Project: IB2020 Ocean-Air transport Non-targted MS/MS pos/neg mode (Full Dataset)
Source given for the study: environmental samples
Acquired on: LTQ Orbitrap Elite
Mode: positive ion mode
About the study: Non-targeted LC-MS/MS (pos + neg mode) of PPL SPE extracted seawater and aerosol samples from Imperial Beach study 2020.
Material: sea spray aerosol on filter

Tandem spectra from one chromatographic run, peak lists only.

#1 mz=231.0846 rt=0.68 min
> 71.0968 1
> 88.9366 1
> 106.1464 1
> 145.1005 1
> 151.0284 2
> 151.1789 1
> 161.0589 1
> 161.0956 2
> 171.0802 1
> 175.0755 1
> 189.0909 2
> 189.1267 2
> 203.0699 3
> 203.1072 3
> 203.1420 2
> 207.9135 7
> 213.0912 4
> 213.1279 3
> 231.0836 100

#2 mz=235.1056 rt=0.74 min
> 111.0532 18
> 113.9634 4
> 131.9738 7
> 151.0385 50
> 175.1122 3
> 189.0906 2
> 189.1630 2
> 217.0856 2
> 217.1224 3
> 217.1590 3
> 235.1066 100

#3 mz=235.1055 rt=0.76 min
> 111.0531 16
> 113.9635 3
> 131.9740 6
> 151.0385 45
> 175.1118 2
> 189.0910 2
> 217.0860 3
> 217.1232 3
> 217.1571 3
> 235.1066 100

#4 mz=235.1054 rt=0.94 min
> 111.0531 19
> 151.0384 49
> 159.1166 2
> 207.0526 4
> 217.1579 3
> 235.1061 100

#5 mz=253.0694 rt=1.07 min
> 120.0875 2
> 143.8431 2
> 151.0758 2
> 163.0737 3
> 193.0485 2
> 195.0621 2
> 207.1006 3
> 235.1130 2
> 235.1319 4
> 235.1667 3
> 253.0665 100

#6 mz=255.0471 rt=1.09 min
> 63.0318 3
> 80.9796 3
> 93.0688 4
> 125.0590 6
> 127.1221 3
> 129.1066 4
> 165.0515 7
> 181.0846 4
> 186.8647 4
> 195.1011 6
> 211.0565 4
> 217.2247 4
> 237.0367 7
> 237.0715 12
> 255.0466 100

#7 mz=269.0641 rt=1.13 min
> 62.0523 3
> 73.0280 3
> 87.0415 3
> 123.0432 4
> 123.9935 4
> 153.0544 3
> 160.0041 3
> 190.7899 3
> 192.1584 3
> 207.0617 4
> 221.2687 3
> 223.0591 5
> 225.0730 5
> 227.1424 5
> 245.9815 7
> 251.0521 8
> 259.0846 3
> 269.0614 100

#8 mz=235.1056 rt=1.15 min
> 111.0531 19
> 151.0385 48
> 189.1637 2
> 217.1224 3
> 217.1590 3
> 235.1063 100

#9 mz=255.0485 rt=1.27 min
> 65.0319 2
> 74.0904 3
> 85.0707 3
> 113.8865 3
> 134.1088 3
> 140.0003 3
> 151.0341 3
> 165.0517 6
> 195.0644 3
> 209.0787 5
> 211.0559 4
> 221.8063 3
> 237.0366 3
> 237.0721 12
> 244.8228 3
> 255.0467 100

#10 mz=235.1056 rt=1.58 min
> 111.0531 16
> 151.0384 47
> 175.1100 2
> 189.0892 2
> 217.0124 3
> 217.0854 3
> 217.1209 2
> 217.1579 3
> 235.1061 100

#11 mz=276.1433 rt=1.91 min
> 53.9228 78
> 60.0166 74
> 65.0659 89
> 76.0089 79
> 76.8973 81
> 89.0924 78
> 90.0399 75
> 91.9542 73
> 94.8691 84
> 104.9594 67
> 115.8465 87
> 121.0735 88
> 155.1155 93
> 160.0132 82
> 232.0960 94
> 235.0078 100
> 239.0835 90
> 241.0694 84
> 254.1971 88

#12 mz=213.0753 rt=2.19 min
> 66.9391 4
> 83.0485 5
> 93.0698 7
> 99.0439 8
> 109.0641 9
> 111.0436 10
> 113.0594 7
> 117.8784 5
> 121.0644 17
> 121.1009 5
> 125.0595 13
> 132.9920 5
> 139.0752 13
> 149.0594 24
> 149.0975 4
> 151.0742 10
> 153.0543 34
> 153.0899 5
> 167.0697 100
> 177.0543 12
> 185.0595 7
> 185.0801 11
> 185.0953 13
> 195.0646 46
> 195.1002 9
> 213.0726 80

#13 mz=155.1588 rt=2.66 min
> 91.0538 16
> 92.0600 26
> 121.0976 74
> 155.1586 100

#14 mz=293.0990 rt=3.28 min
> 105.0328 3
> 171.1203 77
> 275.1465 6
> 293.0989 100

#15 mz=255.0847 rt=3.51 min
> 195.0623 100
> 237.1102 5
> 255.0829 38

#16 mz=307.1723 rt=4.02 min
> 185.1360 100
> 186.1393 6
> 307.1725 83

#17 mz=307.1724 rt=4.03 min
> 185.1360 100
> 186.1393 7
> 307.1725 78

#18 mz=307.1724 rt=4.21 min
> 185.1361 100
> 186.1394 8
> 307.1726 79

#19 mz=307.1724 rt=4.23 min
> 185.1359 100
> 186.1392 8
> 307.1724 76

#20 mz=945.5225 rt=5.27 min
> 62.9344 4
> 118.0317 5
> 126.9545 4
> 129.0098 6
> 140.9911 5
> 201.0865 5
> 280.9498 5
> 373.1773 5
> 392.7010 5
> 435.2183 6
> 475.2455 19
> 493.2610 36
> 533.2861 9
> 549.1997 5
> 551.2964 16
> 659.0998 7
> 671.1693 5
> 707.2075 5
> 945.5190 100

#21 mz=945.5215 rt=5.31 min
> 51.0095 4
> 62.0169 5
> 62.9616 4
> 85.1085 5
> 103.1215 4
> 147.8568 4
> 155.8893 5
> 157.0885 5
> 186.1354 4
> 328.3282 5
> 374.1034 4
> 435.2165 10
> 475.2474 16
> 481.3074 4
> 493.2603 38
> 529.6971 5
> 533.2902 12
> 551.2999 25
> 557.1785 5
> 581.0889 4
> 591.3602 5
> 754.2963 7
> 945.5194 100

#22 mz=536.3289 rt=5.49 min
> 79.9966 2
> 149.8734 2
> 152.0229 2
> 299.3746 2
> 349.2085 33
> 363.2238 13
> 536.3293 100

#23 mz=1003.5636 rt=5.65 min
> 67.9640 6
> 70.0301 5
> 74.9724 6
> 83.1011 5
> 189.1910 6
> 399.3129 5
> 406.2408 5
> 415.8831 5
> 438.7547 6
> 475.2498 8
> 493.2599 22
> 533.2892 13
> 551.3023 31
> 626.9146 5
> 632.5774 5
> 1003.5595 100

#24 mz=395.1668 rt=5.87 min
> 91.0658 3
> 158.0336 4
> 179.0682 4
> 179.1047 4
> 181.0826 4
> 190.2144 3
> 193.0835 6
> 207.0990 6
> 209.0779 9
> 211.0571 5
> 219.0989 4
> 223.0934 6
> 225.0726 7
> 237.0732 6
> 237.1095 8
> 239.0872 7
> 251.0871 8
> 263.1254 6
> 265.1035 6
> 277.1407 9
> 279.1203 8
> 287.0048 4
> 289.9804 3
> 291.1538 5
> 295.1122 5
> 307.1508 4
> 333.1631 4
> 335.1440 10
> 349.1592 6
> 354.7869 3
> 363.1387 8
> 363.1733 4
> 377.1540 6
> 377.1924 6
> 381.2392 3
> 395.1621 100

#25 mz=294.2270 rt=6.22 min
> 57.9682 65
> 62.9907 54
> 76.9212 57
> 82.0399 48
> 130.8308 50
> 149.0606 50
> 181.2244 52
> 196.0176 57
> 234.0323 56
> 276.1648 100

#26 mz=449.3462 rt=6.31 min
> 75.9703 59
> 111.1165 65
> 123.0813 97
> 123.8352 57
> 141.8158 54
> 160.1818 65
> 215.2408 65
> 234.1758 56
> 265.3143 62
> 275.1638 93
> 279.1209 67
> 317.1340 60
> 387.2112 100
> 389.1583 74
> 395.7741 59
> 417.1913 68

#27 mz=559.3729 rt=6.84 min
> 60.0530 5
> 103.1268 5
> 171.0806 5
> 180.8985 5
> 185.8879 5
> 202.9950 5
> 210.7755 5
> 216.1282 5
> 224.0813 7
> 280.1924 5
> 286.2856 5
> 312.1523 6
> 354.4058 5
> 464.2307 6
> 517.1074 5
> 540.2963 5
> 541.3625 28
> 559.3762 100

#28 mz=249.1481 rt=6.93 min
> 95.0851 3
> 107.0852 3
> 109.0647 3
> 119.0846 2
> 121.1004 3
> 123.0798 3
> 135.0801 3
> 135.1164 2
> 137.0955 3
> 145.1012 2
> 147.0802 2
> 149.0961 3
> 151.0751 3
> 161.0951 3
> 165.0914 3
> 171.1169 3
> 175.1116 3
> 175.1476 3
> 177.1269 2
> 179.1064 2
> 185.1318 5
> 189.0906 3
> 189.1271 4
> 191.1057 3
> 193.1207 2
> 203.1059 4
> 203.1427 8
> 207.1012 3
> 207.1371 3
> 213.1273 3
> 221.0974 2
> 231.1014 3
> 231.1372 19
> 231.1748 4
> 246.0466 2
> 249.1442 100

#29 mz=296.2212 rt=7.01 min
> 61.9352 5
> 89.1155 5
> 134.0652 6
> 135.0939 6
> 152.0188 6
> 156.9201 8
> 165.8662 5
> 195.2010 6
> 198.0584 7
> 211.0809 6
> 234.8763 6
> 282.1270 5
> 296.2200 100

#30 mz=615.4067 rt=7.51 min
> 61.9562 5
> 64.0387 4
> 98.8522 4
> 254.1734 5
> 267.7747 5
> 422.6635 6
> 555.3818 39
> 615.4069 100

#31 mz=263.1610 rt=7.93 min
> 61.0023 1
> 70.0617 1
> 75.9404 1
> 81.1144 1
> 90.0930 1
> 135.0801 1
> 146.0925 1
> 159.1171 1
> 161.0964 1
> 170.1526 1
> 175.1119 1
> 203.1066 1
> 203.1418 1
> 217.1227 1
> 217.1599 1
> 221.1541 1
> 245.1177 2
> 245.1526 4
> 263.1612 100

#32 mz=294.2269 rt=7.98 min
> 51.0757 85
> 73.9884 98
> 176.1606 100

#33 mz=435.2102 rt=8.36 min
> 71.9617 4
> 76.0147 5
> 125.1334 4
> 125.8725 4
> 146.9813 19
> 155.0676 15
> 159.8791 5
> 194.1192 4
> 219.1349 4
> 221.1539 10
> 223.0685 37
> 235.0322 20
> 263.1259 4
> 263.7208 4
> 263.8191 4
> 265.0799 7
> 277.1403 8
> 277.1750 5
> 290.7337 4
> 321.1405 4
> 335.1214 79
> 356.0030 4
> 385.2820 4
> 403.2093 5
> 417.2636 7
> 430.1177 5
> 435.2155 100

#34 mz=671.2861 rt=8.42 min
> 83.0559 4
> 86.1019 6
> 95.0490 5
> 97.1204 5
> 108.8467 5
> 146.8894 5
> 174.0303 5
> 178.0088 6
> 195.0614 15
> 209.0773 19
> 213.0721 9
> 227.0895 10
> 235.1327 5
> 281.0962 27
> 295.1140 97
> 299.1073 19
> 309.1289 43
> 313.1239 42
> 318.0231 5
> 367.1353 12
> 373.1765 5
> 381.1493 100
> 385.1451 15
> 395.1655 63
> 399.1606 62
> 413.1753 15
> 435.2318 6
> 467.1871 39
> 481.2029 67
> 485.1978 23
> 499.2113 23
> 567.2398 34
> 585.2437 20
> 604.9039 5
> 631.7881 8
> 671.2805 80

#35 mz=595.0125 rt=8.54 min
> 56.9710 7
> 61.9513 5
> 169.0267 7
> 209.0184 17
> 270.9742 22
> 285.0258 64
> 287.0208 24
> 288.9856 22
> 314.3762 6
> 319.3151 7
> 346.9829 22
> 348.9780 7
> 361.0333 52
> 363.0306 60
> 364.9916 84
> 366.9916 17
> 440.9995 80
> 442.9967 76
> 450.4855 7
> 454.7816 6
> 517.0089 30
> 519.0035 100
> 595.0114 19

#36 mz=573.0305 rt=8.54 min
> 124.9994 90
> 169.0256 100
> 201.0071 8
> 245.0340 13
> 267.0022 29
> 343.0090 19
> 345.0095 6

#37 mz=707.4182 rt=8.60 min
> 68.9375 5
> 83.9454 5
> 87.1242 6
> 108.9303 6
> 111.8603 7
> 112.1348 6
> 133.8302 6
> 173.1017 6
> 220.9453 6
> 235.9881 6
> 308.3853 6
> 320.8018 7
> 334.1210 5
> 346.8027 5
> 351.4280 6
> 354.1612 7
> 440.4184 7
> 461.2748 6
> 532.5815 6
> 563.3710 12
> 635.3951 54
> 705.0421 6
> 707.4210 100

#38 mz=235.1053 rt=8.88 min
> 111.0533 19
> 151.0387 50
> 152.0420 3
> 235.1056 100

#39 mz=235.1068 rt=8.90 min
> 111.0531 17
> 151.0385 46
> 235.1053 100

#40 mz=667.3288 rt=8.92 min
> 193.1190 8
> 209.1138 5
> 237.1092 11
> 289.1772 34
> 297.1294 44
> 331.1867 6
> 341.1195 13
> 349.1971 100
> 503.2956 6
> 563.3180 26
> 623.3375 17
